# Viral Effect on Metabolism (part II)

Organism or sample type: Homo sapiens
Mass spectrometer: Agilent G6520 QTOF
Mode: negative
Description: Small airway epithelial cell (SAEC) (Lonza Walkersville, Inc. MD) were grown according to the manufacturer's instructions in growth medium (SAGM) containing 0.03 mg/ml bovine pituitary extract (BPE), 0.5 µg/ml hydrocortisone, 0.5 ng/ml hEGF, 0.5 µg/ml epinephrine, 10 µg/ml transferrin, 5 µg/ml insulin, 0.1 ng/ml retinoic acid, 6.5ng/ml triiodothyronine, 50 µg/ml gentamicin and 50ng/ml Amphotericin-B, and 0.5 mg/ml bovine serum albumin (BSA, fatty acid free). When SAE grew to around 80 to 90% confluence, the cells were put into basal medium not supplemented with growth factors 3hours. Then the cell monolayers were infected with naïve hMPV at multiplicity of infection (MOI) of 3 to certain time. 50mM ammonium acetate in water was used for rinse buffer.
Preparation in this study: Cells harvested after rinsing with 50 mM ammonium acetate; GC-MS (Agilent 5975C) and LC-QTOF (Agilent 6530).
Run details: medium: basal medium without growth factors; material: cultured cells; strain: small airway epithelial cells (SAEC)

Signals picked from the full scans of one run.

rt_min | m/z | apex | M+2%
2.76 | 562.386 | 1.3e3 | -
2.77 | 821.534 | 3.1e3 | -
2.77 | 823.546 | 3.0e3 | -
2.77 | 825.562 | 2.2e3 | -
2.77 | 819.532 | 2.2e3 | -
2.77 | 528.273 | 1.2e3 | -
2.77 | 531.291 | 1.1e3 | -
2.79 | 659.508 | 1.0e3 | -
2.81 | 244.986 | 1.1e3 | -
2.84 | 302.065 | 1.1e3 | -
2.86 | 216.037 | 2.9e3 | -
2.86 | 741.471 | 2.7e3 | -
2.87 | 447.271 | 1.2e3 | -
2.87 | 326.109 | 1.0e3 | -
2.91 | 716.508 | 1.5e3 | -
2.91 | 715.476 | 1.4e3 | -
2.91 | 291.099 | 1.3e3 | -
2.91 | 439.272 | 1.1e3 | -
2.92 | 494.968 | 2.6e3 | -
2.92 | 286.103 | 2.5e3 | -
2.92 | 693.468 | 2.0e3 | -
2.92 | 395.247 | 1.6e3 | -
2.92 | 528.305 | 1.3e3 | -
2.92 | 345.089 | 1.1e3 | -
2.92 | 483.298 | 1.0e3 | -
2.94 | 691.452 | 2.8e3 | -
2.94 | 506.318 | 1.7e3 | -
2.94 | 351.222 | 1.7e3 | -
2.94 | 321.209 | 1.7e3 | -
2.94 | 335.225 | 1.1e3 | -
2.96 | 504.304 | 2.3e3 | -
2.96 | 425.256 | 1.8e3 | -
2.96 | 469.284 | 1.2e3 | -
2.96 | 287.103 | 1.0e3 | -
2.97 | 380.975 | 2.9e3 | -
2.97 | 381.230 | 2.1e3 | -
2.97 | 526.291 | 1.8e3 | -
2.99 | 444.972 | 2.7e3 | -
2.99 | 337.226 | 2.5e3 | -
2.99 | 344.980 | 1.5e3 | -
3.01 | 307.194 | 2.7e3 | -
3.01 | 368.974 | 1.8e3 | -
3.01 | 377.231 | 1.5e3 | -
3.01 | 458.265 | 1.4e3 | -
3.06 | 394.974 | 2.5e3 | -
3.06 | 397.226 | 2.4e3 | -
3.06 | 433.291 | 1.2e3 | -
3.07 | 299.132 | 2.9e3 | -
3.07 | 218.034 | 1.7e3 | -
3.09 | 237.090 | 1.4e3 | -
3.09 | 441.254 | 1.3e3 | -
3.09 | 498.260 | 1.3e3 | -
3.11 | 349.204 | 3.1e3 | -
3.11 | 474.262 | 2.7e3 | -
3.11 | 546.170 | 1.3e3 | -
3.11 | 477.282 | 1.3e3 | -
3.11 | 125.017 | 1.2e3 | -
3.12 | 401.122 | 1.4e3 | -
3.14 | 279.163 | 2.3e3 | -
3.16 | 395.388 | 1.0e3 | -
3.19 | 393.373 | 2.3e3 | -
3.19 | 153.017 | 1.9e3 | -
3.19 | 183.011 | 1.5e3 | -
3.22 | 448.255 | 1.3e3 | -
3.22 | 212.072 | 1.1e3 | -
3.22 | 294.134 | 1.0e3 | -
3.24 | 257.046 | 1.8e3 | -
3.26 | 352.856 | 1.2e3 | -
3.27 | 366.344 | 1.4e3 | -
3.27 | 427.124 | 1.2e3 | -
3.29 | 365.339 | 3.2e3 | -
3.29 | 1031.978 | 3.0e3 | -
3.29 | 279.231 | 2.5e3 | -
3.29 | 130.063 | 2.5e3 | -
3.29 | 267.231 | 2.2e3 | -
3.29 | 706.993 | 2.1e3 | -
3.29 | 866.002 | 2.0e3 | -
3.29 | 242.176 | 1.8e3 | -
3.29 | 691.977 | 1.6e3 | -
3.29 | 419.236 | 1.6e3 | -
3.29 | 1008.033 | 1.5e3 | -
3.29 | 347.008 | 1.5e3 | -
3.29 | 933.996 | 1.4e3 | -
3.29 | 242.217 | 1.2e3 | -
3.29 | 285.267 | 1.2e3 | -
3.29 | 447.269 | 1.1e3 | -
3.29 | 448.263 | 1.1e3 | -
3.31 | 339.325 | 1.7e3 | -
3.31 | 183.016 | 1.2e3 | -
3.31 | 275.053 | 1.1e3 | -
3.32 | 521.331 | 2.1e3 | -
3.32 | 274.053 | 1.5e3 | -
3.34 | 321.177 | 1.0e3 | -
3.36 | 244.986 | 1.6e3 | -
3.37 | 361.006 | 1.9e3 | -
3.37 | 261.061 | 1.2e3 | -
3.39 | 218.035 | 1.4e3 | -
3.39 | 125.020 | 1.4e3 | -
3.41 | 337.311 | 2.0e3 | -
3.42 | 194.987 | 1.7e3 | -
3.42 | 127.006 | 1.1e3 | -
3.46 | 355.283 | 1.3e3 | -
3.46 | 125.016 | 1.3e3 | -
3.46 | 223.100 | 1.1e3 | -
3.46 | 333.280 | 1.1e3 | -
3.46 | 136.051 | 1.0e3 | -
3.46 | 493.297 | 1.0e3 | -
3.47 | 211.065 | 2.1e3 | -
3.47 | 313.237 | 2.0e3 | -
3.47 | 356.264 | 1.5e3 | -
3.47 | 914.581 | 1.1e3 | -
3.47 | 491.110 | 1.0e3 | -
3.49 | 909.545 | 3.0e3 | -
3.49 | 237.095 | 1.2e3 | -
3.51 | 536.321 | 1.4e3 | -
3.52 | 911.560 | 2.0e3 | -
3.52 | 913.580 | 1.8e3 | -
3.52 | 915.593 | 1.6e3 | 30
3.52 | 907.531 | 1.5e3 | -
3.52 | 394.973 | 1.4e3 | -
3.52 | 287.098 | 1.3e3 | -
3.52 | 351.096 | 1.0e3 | -
3.52 | 185.154 | 1.0e3 | -
3.54 | 271.084 | 2.9e3 | -
3.54 | 354.246 | 2.0e3 | -
3.54 | 874.578 | 1.6e3 | -
3.56 | 534.307 | 1.7e3 | -
3.56 | 358.241 | 1.5e3 | -
3.56 | 135.970 | 1.2e3 | -
3.56 | 345.088 | 1.1e3 | -
3.57 | 328.117 | 1.1e3 | -
3.59 | 169.066 | 2.6e3 | -
3.59 | 873.575 | 2.4e3 | -
3.59 | 871.565 | 2.3e3 | -
3.59 | 310.281 | 1.5e3 | -
3.61 | 477.321 | 1.9e3 | -
3.61 | 248.056 | 1.3e3 | -
3.61 | 308.188 | 1.1e3 | -
3.61 | 869.551 | 1.1e3 | -
3.62 | 170.079 | 2.6e3 | -
3.62 | 881.515 | 2.0e3 | -
3.62 | 195.059 | 1.2e3 | -
3.62 | 345.094 | 1.0e3 | -
3.64 | 843.537 | 1.5e3 | -
3.64 | 510.328 | 1.4e3 | -
3.66 | 132.092 | 1.6e3 | -
3.66 | 838.545 | 1.5e3 | -
3.66 | 138.020 | 1.0e3 | -
3.67 | 329.240 | 1.8e3 | -
3.67 | 820.543 | 1.5e3 | -
3.67 | 314.111 | 1.1e3 | -
3.67 | 381.101 | 1.0e3 | -
3.69 | 461.305 | 2.5e3 | -
3.69 | 303.232 | 2.2e3 | -
3.69 | 228.065 | 1.1e3 | -
3.71 | 855.499 | 2.5e3 | -
3.72 | 819.538 | 3.2e3 | -
3.72 | 224.088 | 1.9e3 | -
3.72 | 187.041 | 1.1e3 | -
3.74 | 95.014 | 2.4e3 | -
3.76 | 356.173 | 2.6e3 | -
3.76 | 412.132 | 1.1e3 | -
3.77 | 359.118 | 1.6e3 | -
3.77 | 218.034 | 1.4e3 | -
3.77 | 414.133 | 1.2e3 | -
3.79 | 829.484 | 1.6e3 | -
3.79 | 277.217 | 1.4e3 | -
3.79 | 353.215 | 1.0e3 | -
3.81 | 307.084 | 1.9e3 | -
3.81 | 132.999 | 1.1e3 | -
3.81 | 477.308 | 1.0e3 | -
3.81 | 195.047 | 1.0e3 | -
3.82 | 285.044 | 2.5e3 | -
3.82 | 240.077 | 1.4e3 | -
3.82 | 157.031 | 1.1e3 | -
3.84 | 267.232 | 2.4e3 | -
3.84 | 546.172 | 2.1e3 | -
3.84 | 125.016 | 1.7e3 | -
3.84 | 394.295 | 1.7e3 | -
3.86 | 337.239 | 3.2e3 | -
3.86 | 347.009 | 1.3e3 | -
3.86 | 339.201 | 1.1e3 | -
3.86 | 903.556 | 1.1e3 | -
3.87 | 282.033 | 1.5e3 | -
3.87 | 433.287 | 1.4e3 | -
3.87 | 87.009 | 1.3e3 | -
3.89 | 251.202 | 3.1e3 | -
3.89 | 779.470 | 2.9e3 | 51
3.89 | 149.046 | 2.7e3 | -
3.91 | 278.126 | 1.3e3 | -
3.92 | 107.035 | 2.0e3 | -
3.92 | 312.154 | 1.3e3 | -
3.94 | 287.104 | 1.1e3 | -
3.96 | 212.076 | 2.1e3 | -
3.96 | 125.020 | 1.8e3 | -
3.96 | 199.080 | 1.3e3 | -
3.96 | 433.292 | 1.2e3 | -
3.97 | 372.107 | 1.2e3 | -
3.97 | 278.122 | 1.2e3 | -
3.97 | 373.174 | 1.1e3 | -
